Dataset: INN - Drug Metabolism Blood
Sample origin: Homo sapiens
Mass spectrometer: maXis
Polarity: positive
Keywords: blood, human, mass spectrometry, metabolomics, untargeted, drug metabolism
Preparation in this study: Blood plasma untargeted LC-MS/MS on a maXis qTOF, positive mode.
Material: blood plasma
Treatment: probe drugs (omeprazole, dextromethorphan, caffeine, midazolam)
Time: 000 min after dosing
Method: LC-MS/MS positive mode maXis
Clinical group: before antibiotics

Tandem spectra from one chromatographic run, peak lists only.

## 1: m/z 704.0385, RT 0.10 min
dominant, >50%: 644.011 | major, 15-50%: 645.017 | minor, 4-15%: 646.008 | trace, <4%: 90.977

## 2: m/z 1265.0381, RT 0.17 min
dominant, >50%: 644.013 | major, 15-50%: 645.025 | minor, 4-15%: 268.965,331.314,646.008,646.106,649.177,801.680,846.647,878.244,1006.901,1143.494,1201.939

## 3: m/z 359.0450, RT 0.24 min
dominant, >50%: 359.044 | major, 15-50%: 269.050 | minor, 4-15%: 96.921,98.918,112.897,199.990,287.058,301.044,315.058 | trace, <4%: 80.949,90.975,114.896,132.002,146.020,160.033,164.915,172.987,176.034,178.020,180.890,197.107,201.060,204.023,206.993,225.021,232.897,255.032,255.053,268.976,270.042,289.934,297.882,316.056,341.041,342.034,357.262

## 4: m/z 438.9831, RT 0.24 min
dominant, >50%: 403.008 | major, 15-50%: 381.025,404.010 | minor, 4-15%: 80.948,140.906,203.056,222.889,236.036,382.012,382.076,390.975,396.997,405.021 | trace, <4%: 98.919,134.825,149.993,186.825,201.908,206.896,208.892,248.871,254.898,256.826,261.097,276.814,286.931,320.898,418.982

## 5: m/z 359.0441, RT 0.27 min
dominant, >50%: 359.044 | major, 15-50%: 269.051 | minor, 4-15%: 199.991,255.031,301.035 | trace, <4%: 96.921,112.901,146.021,160.034,162.050,178.010,182.894,186.911,203.060,204.023,211.997,222.867,232.899,237.025,239.119,240.089,243.033,244.872,252.133,256.033,262.010,262.812,270.051,287.065,308.909,313.041,315.048,319.192,322.101,323.022,342.040

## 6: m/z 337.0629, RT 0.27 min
dominant, >50%: 337.063 | minor, 4-15%: 132.002,203.077,204.026,233.053,279.056 | trace, <4%: 80.949,82.946,90.977,96.922,111.016,134.999,138.058,159.005,160.035,165.019,172.986,173.142,177.063,178.014,189.062,190.007,203.047,205.026,218.137,219.028,221.087,234.057,247.067,249.045,261.046,264.297,280.058,282.060,303.116,309.049

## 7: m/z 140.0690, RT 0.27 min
dominant, >50%: 140.069 | minor, 4-15%: 81.057,82.944,96.079,99.008

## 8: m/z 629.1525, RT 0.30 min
dominant, >50%: 337.063 | minor, 4-15%: 315.081,338.066,629.154

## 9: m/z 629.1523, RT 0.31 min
dominant, >50%: 337.063 | minor, 4-15%: 315.082,338.067,629.150

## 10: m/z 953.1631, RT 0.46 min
dominant, >50%: 315.082 | major, 15-50%: 293.101,661.076,667.096 | minor, 4-15%: 231.065,295.162,316.093,331.061,332.030,369.000,371.004,375.008,434.019,608.166,660.082,661.001,662.051,662.085,663.083,665.075,676.052,711.064,717.082,722.012,771.098 | trace, <4%: 279.044,304.974,367.999,610.996,661.146,673.125,721.055,793.925,795.994

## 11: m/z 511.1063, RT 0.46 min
dominant, >50%: 331.048 | major, 15-50%: 225.054,287.057,332.052 | minor, 4-15%: 166.036,236.106,243.073,259.070,269.011,269.047,293.105,305.075,333.045,334.046,344.013,349.063,381.011 | trace, <4%: 288.059,350.055

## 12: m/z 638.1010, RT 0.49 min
dominant, >50%: 293.098 | major, 15-50%: 160.065 | minor, 4-15%: 132.068,161.070,204.098,247.093,291.049,294.105,315.073,347.030,348.998,359.048,418.982 | trace, <4%: 169.037,297.018,381.032

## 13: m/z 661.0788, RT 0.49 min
dominant, >50%: 315.080,661.081 | major, 15-50%: 369.003,546.054 | minor, 4-15%: 160.064,203.086,243.978,316.081,317.095,323.019,331.046,337.044,339.974,363.010,375.008,479.010,510.954,527.093,558.012,584.040,585.064,659.123 | trace, <4%: 469.995

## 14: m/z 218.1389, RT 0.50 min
dominant, >50%: 218.143 | minor, 4-15%: 85.028,111.056,149.020,159.067,160.068,166.027,172.099,189.091,207.003

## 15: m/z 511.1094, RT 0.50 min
dominant, >50%: 331.045 | minor, 4-15%: 172.025,198.034,207.043,244.051,245.025,269.050,288.061,313.042,329.100,331.001,332.050,335.044,346.013,349.068,397.011 | trace, <4%: 180.036,199.086,244.075,251.030,305.067,316.058,325.995,333.781,350.054

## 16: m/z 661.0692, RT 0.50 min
dominant, >50%: 315.079 | major, 15-50%: 182.044 | minor, 4-15%: 223.951,226.092,240.985,317.084,332.045,353.027,369.008,369.996,371.000,375.015,387.011,400.039,481.038,491.958,495.998,528.070,529.056,546.065,547.051,555.961,559.510,622.025,625.021 | trace, <4%: 500.054

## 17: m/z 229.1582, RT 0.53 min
dominant, >50%: 229.156 | minor, 4-15%: 185.162,186.962,191.205,206.996,212.016

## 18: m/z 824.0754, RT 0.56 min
dominant, >50%: 203.056,644.009 | major, 15-50%: 315.080,645.025 | minor, 4-15%: 191.036,204.057,219.026,235.091,286.074,316.088,317.091,383.122,396.984,466.991,470.918,500.978,558.987,576.980,656.007,662.988,748.016,749.326,809.977

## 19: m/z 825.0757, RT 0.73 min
dominant, >50%: 644.013 | major, 15-50%: 203.054 | minor, 4-15%: 204.060,645.003 | trace, <4%: 174.955,182.087,389.140,510.896

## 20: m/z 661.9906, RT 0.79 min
dominant, >50%: 622.029 | major, 15-50%: 659.981 | minor, 4-15%: 150.984,297.026,315.074,382.916,434.790,438.964,439.193,450.812,478.973,509.577,556.896,579.032,583.935,585.080,592.830,602.969,621.891,621.966,622.107,623.414,659.060

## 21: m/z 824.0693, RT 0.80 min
dominant, >50%: 203.055,644.009 | minor, 4-15%: 193.041,645.023,646.067,661.483 | trace, <4%: 461.946,568.397,570.917,627.802,641.030,643.888,644.969,645.102,650.896

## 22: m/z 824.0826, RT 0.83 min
dominant, >50%: 203.054,644.014 | major, 15-50%: 645.013 | minor, 4-15%: 164.931,204.073,274.818,570.784,641.897,643.905,645.839,647.023,720.890 | trace, <4%: 207.019,641.138,643.954,647.202,659.818,704.845,733.894

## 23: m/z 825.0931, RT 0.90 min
dominant, >50%: 644.012 | major, 15-50%: 203.054 | minor, 4-15%: 645.031,646.008,717.913 | trace, <4%: 173.044,642.951

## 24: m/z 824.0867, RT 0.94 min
dominant, >50%: 203.055,644.014 | major, 15-50%: 645.014 | minor, 4-15%: 200.066,204.059,432.918,642.458,711.423,722.026 | trace, <4%: 658.835,668.322,690.722,702.722

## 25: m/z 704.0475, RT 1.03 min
dominant, >50%: 644.011 | major, 15-50%: 645.018 | minor, 4-15%: 339.301,370.875,372.923,465.964,533.424,583.884 | trace, <4%: 428.805,523.017,593.015,623.023,632.003,632.869,643.407,646.013

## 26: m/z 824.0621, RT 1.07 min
dominant, >50%: 203.055,644.010 | major, 15-50%: 645.014 | minor, 4-15%: 132.984,204.053 | trace, <4%: 118.974,371.046,586.923,635.357,646.755,656.724,670.865

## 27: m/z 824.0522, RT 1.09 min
dominant, >50%: 644.014 | major, 15-50%: 203.054 | minor, 4-15%: 336.861,468.752,488.976,552.893,601.325,641.180,645.015,646.021,660.860,663.220,720.819,741.948,754.727 | trace, <4%: 462.830

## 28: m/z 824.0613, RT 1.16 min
dominant, >50%: 203.054,644.013 | major, 15-50%: 645.008 | minor, 4-15%: 462.797,464.928,467.990,480.912,488.797,491.853,503.811,519.316,527.217,539.016,564.008,616.941,620.715,623.745,624.942,646.019,671.260,729.905,760.939,796.115,798.724

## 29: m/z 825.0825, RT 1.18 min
dominant, >50%: 203.053,644.009 | minor, 4-15%: 189.069,204.068,209.120,209.984,603.003,645.018,683.996,773.890 | trace, <4%: 205.005,486.861,532.746,605.861,625.739,718.781,727.032

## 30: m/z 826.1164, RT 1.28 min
dominant, >50%: 622.026,644.014 | major, 15-50%: 203.050 | minor, 4-15%: 188.038,188.072,189.076,205.061,205.096,290.003,297.966,540.001,567.200,623.039,638.846,645.001,646.010,697.871 | trace, <4%: 209.078,227.991,272.931,417.975,504.920,528.798,530.892,561.635,596.901,724.899,768.639,783.091

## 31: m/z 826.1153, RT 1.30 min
dominant, >50%: 203.054,622.028,644.010 | major, 15-50%: 188.071,205.099 | minor, 4-15%: 118.065,135.008,159.094,190.076,204.049,221.065,373.958,402.880,540.008,544.117,617.394,623.028,645.008,751.092 | trace, <4%: 189.077,221.994,395.970,406.948,424.942,482.951,539.967,624.016,624.515,646.002,692.901,724.928

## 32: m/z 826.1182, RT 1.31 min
dominant, >50%: 622.032,644.010 | major, 15-50%: 203.054,205.100,623.033 | minor, 4-15%: 188.073,205.056,206.104,624.023,645.012,668.564 | trace, <4%: 572.605,612.916,615.072

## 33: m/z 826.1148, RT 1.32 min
dominant, >50%: 622.031,644.010 | major, 15-50%: 203.055,205.099 | minor, 4-15%: 97.853,188.073,189.076,540.002,623.029,643.922,645.010,646.011 | trace, <4%: 146.060,449.019,577.679,745.954

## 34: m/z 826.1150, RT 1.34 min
dominant, >50%: 622.030,644.012 | major, 15-50%: 203.057,205.097,623.034,645.013 | minor, 4-15%: 170.063,188.070,206.101 | trace, <4%: 132.079,622.961,646.020

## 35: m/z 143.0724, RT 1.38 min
dominant, >50%: 143.073 | major, 15-50%: 116.062 | minor, 4-15%: 84.960

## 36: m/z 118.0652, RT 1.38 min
dominant, >50%: 118.066 | minor, 4-15%: 117.058,118.089

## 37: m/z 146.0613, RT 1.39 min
dominant, >50%: 146.062 | major, 15-50%: 118.064 | minor, 4-15%: 117.059,122.018,128.959

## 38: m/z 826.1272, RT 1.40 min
dominant, >50%: 622.030 | major, 15-50%: 188.073,203.055,205.103,644.012 | minor, 4-15%: 206.104,623.038,645.017 | trace, <4%: 146.060

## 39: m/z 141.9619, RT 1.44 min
dominant, >50%: 84.961,115.055 | major, 15-50%: 83.022,84.867,97.967,104.009,113.963,114.057,116.059,116.116,116.966,118.039,120.044,124.013,124.075,125.982,128.037,131.972,140.036,141.959 | minor, 4-15%: 90.950,99.948,130.963,140.066

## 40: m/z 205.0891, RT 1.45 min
dominant, >50%: 188.072 | major, 15-50%: 146.061 | minor, 4-15%: 159.093,189.076 | trace, <4%: 144.083
